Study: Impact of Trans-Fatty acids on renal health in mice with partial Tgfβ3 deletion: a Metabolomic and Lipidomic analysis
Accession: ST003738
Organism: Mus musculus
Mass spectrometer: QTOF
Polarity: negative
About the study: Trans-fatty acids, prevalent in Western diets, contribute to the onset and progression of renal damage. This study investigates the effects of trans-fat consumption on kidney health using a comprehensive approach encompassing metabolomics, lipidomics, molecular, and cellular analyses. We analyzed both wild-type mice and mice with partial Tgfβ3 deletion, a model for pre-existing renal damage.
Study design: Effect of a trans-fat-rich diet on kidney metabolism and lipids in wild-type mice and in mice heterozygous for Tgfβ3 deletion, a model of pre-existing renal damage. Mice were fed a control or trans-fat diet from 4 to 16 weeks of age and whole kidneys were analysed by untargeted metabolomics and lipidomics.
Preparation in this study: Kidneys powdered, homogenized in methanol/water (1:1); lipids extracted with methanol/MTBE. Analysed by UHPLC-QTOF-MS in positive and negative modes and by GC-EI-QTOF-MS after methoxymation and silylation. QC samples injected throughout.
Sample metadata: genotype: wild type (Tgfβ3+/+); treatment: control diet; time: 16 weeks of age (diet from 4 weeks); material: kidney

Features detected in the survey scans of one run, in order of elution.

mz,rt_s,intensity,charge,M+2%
219.871,1882,1.3e3,-,-
166.994,1883,3.2e3,-,-
236.928,1883,1.2e3,-,-
96.939,1884,1.1e3,-,-
205.983,1885,1.2e3,-,-
137.873,1885,1.2e3,-,-
116.928,1885,1.1e3,-,-
143.937,1886,2.1e3,-,-
208.983,1886,1.2e3,-,-
148.948,1886,1.1e3,-,-
216.872,1887,1.4e3,-,-
164.837,1887,1.4e3,-,-
236.946,1887,1.3e3,-,-
248.937,1887,1.2e3,-,-
123.005,1888,1.7e3,-,-
255.939,1888,1.4e3,-,-
56.964,1888,1.2e3,-,-
297.901,1888,1.2e3,-,-
84.939,1888,1.1e3,-,-
670.778,1888,1.1e3,-,-
117.936,1889,1.3e3,-,-
276.899,1889,1.3e3,-,-
598.007,1889,1.2e3,-,-
141.887,1889,1.1e3,-,-
152.979,1889,1.1e3,-,-
312.172,1892,1.1e3,-,-
412.998,1893,1.2e3,-,-
195.947,1893,1.1e3,-,-
291.887,1893,1.1e3,-,-
116.986,1894,1.3e3,-,-
194.951,1894,1.2e3,-,-
311.960,1894,1.1e3,-,-
341.109,1895,1.3e3,-,-
340.985,1895,1.3e3,-,-
169.928,1895,1.0e3,-,-
367.901,1896,1.1e3,-,-
120.939,1897,1.8e3,-,-
556.813,1897,1.2e3,-,-
203.890,1898,1.4e3,-,-
170.988,1898,1.1e3,-,-
291.883,1899,1.3e3,-,-
386.982,1899,1.2e3,-,-
404.852,1900,1.6e3,-,-
233.946,1900,1.2e3,-,-
305.913,1900,1.1e3,-,-
448.975,1900,1.1e3,-,-
258.983,1901,1.3e3,-,-
377.946,1901,1.0e3,-,-
294.953,1902,1.4e3,-,-
293.877,1902,1.1e3,-,-
270.976,1902,1.1e3,-,-
582.009,1903,1.0e3,-,-
337.205,1904,1.1e3,-,-
151.894,1905,1.3e3,-,-
61.989,1905,1.0e3,-,-
211.918,1906,2.2e3,-,-
393.172,1906,1.1e3,-,-
244.985,1907,1.4e3,-,-
412.893,1907,1.2e3,-,-
598.006,1907,1.1e3,-,-
129.976,1908,1.3e3,-,-
236.929,1912,1.4e3,-,-
828.094,1912,1.2e3,-,-
831.950,1913,1.0e3,-,-
392.886,1914,1.1e3,-,-
188.938,1915,2.0e3,-,-
618.781,1915,1.1e3,-,-
647.791,1915,1.1e3,-,-
233.944,1916,1.4e3,-,-
624.800,1916,1.2e3,-,-
178.953,1918,1.2e3,-,-
404.866,1923,1.0e3,-,-
305.860,1926,1.1e3,-,-
507.875,1926,1.0e3,-,-
734.823,1927,1.2e3,-,-
439.888,1929,1.3e3,-,-
316.948,1930,3.6e3,-,-
371.900,1930,1.2e3,-,-
520.909,1931,1.7e3,-,-
530.867,1931,1.5e3,-,-
588.896,1931,1.4e3,-,-
233.945,1931,1.1e3,-,-
384.935,1932,2.3e3,-,-
666.837,1932,1.6e3,-,-
598.851,1933,1.7e3,-,-
744.780,1933,1.2e3,-,-
562.969,1934,1.0e3,-,-
668.837,1935,1.1e3,-,-
462.880,1936,2.6e3,-,-
464.879,1936,1.5e3,-,-
344.854,1936,1.0e3,-,-
812.766,1937,1.1e3,-,-
762.956,1937,1.1e3,-,-
452.921,1938,1.7e3,-,-
676.793,1939,1.6e3,-,-
746.782,1939,1.2e3,-,-
156.996,1939,1.2e3,-,-
532.865,1939,1.1e3,-,-
678.795,1940,1.4e3,-,-
968.004,1941,3.0e3,-,-
